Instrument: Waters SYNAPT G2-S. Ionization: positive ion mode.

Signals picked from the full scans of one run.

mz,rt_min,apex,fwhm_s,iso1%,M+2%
812.5201,12.14,6.8e2,48,-,-
361.1444,12.14,6.6e2,73,-,-
230.1422,12.14,5.1e2,48,-,-
663.4612,12.14,5.0e2,35,-,-
784.4877,12.14,4.5e2,53,-,-
793.4855,12.14,3.8e2,40,-,-
215.0892,12.14,3.4e2,93,-,-
100.1118,12.14,3.0e2,73,-,-
833.0745,12.14,3.0e2,28,-,-
241.1760,12.14,2.7e2,23,-,-
802.4775,12.14,2.6e2,48,-,-
297.2400,12.14,2.2e2,56,-,-
792.4854,12.20,4.3e2,65,-,-
818.6011,12.20,3.6e2,28,-,-
147.0915,12.20,3.5e2,149,-,-
174.1034,12.20,2.7e2,28,-,-
421.3155,12.20,2.4e2,28,-,-
813.6093,12.28,8.6e2,56,30,-
842.4935,12.28,7.8e2,45,-,-
689.4761,12.28,7.3e2,23,-,-
164.1174,12.28,4.3e2,43,-,-
135.0923,12.28,3.7e2,76,-,-
190.1091,12.28,3.4e2,28,-,-
820.5565,12.28,3.2e2,68,-,-
179.1175,12.28,2.9e2,28,-,-
102.0917,12.28,2.8e2,40,-,-
719.5185,12.28,2.2e2,40,-,-
840.5667,12.34,1.1e3,43,-,-
257.1356,12.34,6.6e2,56,-,-
478.1997,12.34,3.7e2,64,-,-
233.0755,12.34,3.1e2,28,-,-
774.5136,12.34,3.1e2,25,-,-
738.5062,12.34,2.9e2,40,-,-
151.0865,12.34,2.9e2,48,-,-
798.6067,12.34,2.6e2,53,-,-
203.1278,12.34,1.8e2,28,-,-
830.5070,12.42,7.5e2,28,50,-
269.2254,12.42,6.8e2,52,-,-
797.5360,12.42,6.4e2,25,-,-
776.5256,12.42,5.4e2,45,-,-
812.5059,12.42,4.4e2,43,-,-
817.5649,12.42,4.4e2,40,-,-
139.0865,12.42,3.9e2,84,-,-
494.1716,12.42,3.8e2,56,-,-
149.0827,12.42,3.7e2,28,-,-
839.6246,12.42,2.7e2,40,-,-
826.4828,12.42,2.6e2,32,-,-
137.1074,12.47,7.0e2,190,-,-
361.1491,12.47,5.4e2,36,-,-
236.1662,12.47,3.5e2,32,-,-
800.5809,12.47,3.2e2,25,-,-
120.1025,12.47,3.1e2,80,-,-
157.0840,12.47,3.1e2,71,-,-
799.5985,12.47,2.3e2,69,-,-
341.2664,12.47,2.2e2,56,-,-
816.6400,12.47,2.2e2,16,-,-
743.4561,12.53,7.8e2,28,64,-
840.5462,12.53,5.9e2,36,-,-
271.1525,12.61,7.3e2,20,-,-
759.4330,12.61,6.7e2,20,-,-
743.4704,12.61,6.3e2,20,-,-
742.5252,12.61,5.2e2,25,-,-
787.6570,12.61,4.6e2,60,-,-
220.1111,12.61,3.4e2,23,-,-
773.5846,12.61,3.3e2,32,-,-
368.4220,12.61,3.1e2,65,-,-
829.6421,12.61,2.9e2,25,-,-
789.6131,12.61,2.8e2,28,-,-
421.1495,12.61,2.6e2,56,-,-
797.5528,12.61,2.4e2,23,-,-
776.5021,12.61,2.2e2,33,-,-
794.5720,12.67,9.1e2,40,-,-
797.5073,12.67,7.6e2,23,-,-
790.5471,12.67,6.6e2,40,-,-
791.0280,12.67,6.3e2,23,-,-
825.5439,12.67,5.9e2,40,-,-
826.5793,12.67,5.6e2,20,32,-
801.5292,12.67,4.7e2,45,-,-
825.5736,12.67,3.3e2,25,-,-
845.5914,12.67,2.3e2,28,-,-
780.5042,12.67,2.3e2,61,-,-
100.0761,12.67,2.2e2,25,-,-
156.0802,12.67,1.8e2,33,-,-
816.0472,12.75,8.3e2,25,152,-
822.5497,12.75,6.2e2,80,-,-
398.3382,12.75,3.6e2,32,-,-
841.5520,12.81,1.0e3,25,49,-
768.5396,12.81,8.3e2,36,-,-
770.4686,12.81,6.3e2,28,-,-
788.6619,12.81,4.2e2,36,-,-
816.0383,12.89,5.5e2,36,-,-
787.4510,12.89,3.8e2,41,-,-
828.6291,12.89,2.7e2,20,-,-
807.4854,12.89,2.3e2,23,-,-
735.5639,12.94,7.6e2,36,-,-
771.4773,12.94,6.9e2,20,-,-
841.5689,12.94,3.1e2,25,-,-
752.5113,13.00,8.8e2,20,-,-
719.4687,13.00,2.7e2,28,-,-
808.0050,13.00,2.3e2,23,-,-
111.0916,13.08,7.0e2,23,-,-
800.5569,13.08,6.4e2,45,-,-
164.1421,13.08,3.2e2,41,-,-
139.0873,13.08,2.8e2,17,-,-
814.6921,13.14,8.2e2,41,-,-
723.4829,13.14,5.7e2,16,-,-
795.5521,13.14,2.2e2,16,-,-
247.1653,13.22,8.6e2,17,-,-
201.0736,13.22,2.9e2,23,-,-
375.2114,13.28,8.2e2,13,-,-
813.5398,13.28,7.1e2,21,-,-
110.0711,13.28,7.0e2,17,-,-
139.1236,13.28,6.4e2,25,-,-
154.9899,13.63,7.8e2,24,-,-
211.8936,13.71,9.3e2,13,-,-
229.8594,13.71,7.9e2,25,-,-
292.8619,13.71,6.6e2,25,-,-
225.8890,13.71,5.4e2,28,-,-
179.0630,13.71,4.6e2,28,-,-
131.9740,13.71,4.5e2,28,-,-
185.8841,13.77,9.5e2,20,-,-
189.8651,13.77,3.5e2,48,-,-
173.8698,13.85,9.2e2,32,-,-
329.8096,13.85,4.3e2,17,-,-
370.8354,13.85,3.6e2,28,-,-
136.4624,13.90,1.0e3,20,-,-
453.7848,13.90,9.6e2,43,-,-
215.9033,13.90,7.5e2,25,-,-
171.4194,13.90,7.0e2,32,-,-
363.7924,13.90,6.7e2,28,-,-
145.9296,13.90,6.1e2,45,-,-
235.8691,13.90,5.2e2,20,-,-
225.8571,13.90,5.0e2,28,-,-
149.9544,13.90,4.9e2,32,-,-
104.9591,13.90,4.5e2,24,-,-
313.8485,13.90,4.2e2,33,-,-
214.8978,13.90,3.5e2,33,-,-
309.8588,13.90,3.1e2,28,-,-
219.9290,13.96,1.1e3,40,-,-
412.7615,13.96,9.3e2,36,-,-
242.8840,13.96,6.9e2,40,-,-
159.9666,13.96,5.7e2,37,-,-
363.7868,13.96,5.2e2,28,-,-
402.8060,13.96,4.9e2,52,-,-
151.9439,13.96,4.3e2,33,-,-
204.3962,13.96,4.2e2,20,-,-
102.4557,13.96,4.0e2,20,-,-
202.8956,13.96,3.7e2,37,-,-
180.4251,13.96,3.6e2,23,-,-
323.8330,13.96,3.2e2,36,-,-
254.8668,13.96,2.7e2,40,-,-
174.1265,13.96,2.0e2,32,-,-
295.8363,14.04,9.7e2,48,-,-
210.4078,14.04,7.8e2,28,-,-
152.9215,14.04,6.5e2,40,-,-
278.3405,14.04,6.3e2,35,-,-
409.7589,14.04,5.9e2,32,-,-
336.8051,14.04,5.5e2,35,-,-
149.9573,14.04,5.1e2,36,-,-
280.8654,14.04,4.3e2,48,-,-
174.8777,14.04,4.2e2,43,-,-
264.3435,14.04,3.9e2,43,-,-
301.8888,14.04,3.7e2,25,-,-
152.4478,14.04,3.3e2,20,-,-
233.8776,14.04,2.9e2,45,-,-
231.9585,14.04,2.4e2,33,-,-
348.8859,14.10,1.0e3,48,-,-
258.8646,14.10,6.6e2,48,-,-
232.8675,14.10,6.6e2,25,-,-
226.3927,14.10,5.8e2,48,-,-
239.3539,14.10,5.7e2,25,-,-
260.8614,14.10,5.2e2,53,-,-
336.8614,14.10,4.3e2,48,-,-
201.4023,14.10,3.6e2,28,-,-
454.7850,14.10,2.7e2,32,-,-
281.8689,14.10,2.5e2,40,-,-
259.8855,14.10,1.9e2,35,-,-
168.9221,14.18,5.4e2,43,-,-
385.8428,14.18,4.2e2,21,-,-
309.8530,14.18,2.9e2,40,-,-
440.8231,14.18,2.4e2,56,-,-
192.9304,14.24,1.0e3,68,-,-
209.8716,14.24,3.0e2,41,-,-
295.8673,14.24,2.7e2,20,-,-
410.7678,14.24,2.3e2,33,-,-
278.8443,14.32,5.1e2,45,-,-
262.3584,14.32,2.8e2,35,-,-
252.8717,14.32,2.8e2,28,-,-
183.9270,14.32,2.6e2,28,-,-
219.9363,14.37,4.7e2,45,-,-
220.9253,14.37,4.6e2,32,-,-
355.8046,14.37,4.2e2,43,-,-
204.9474,14.37,3.2e2,36,-,-
248.8572,14.43,2.8e2,25,-,-
104.1072,14.43,2.6e2,28,-,-
335.8584,14.51,4.3e2,28,-,-
140.9944,14.51,2.8e2,23,-,-
407.7866,14.51,2.4e2,28,-,-
239.3512,14.51,2.3e2,20,-,-
131.9638,14.70,3.2e2,61,-,-
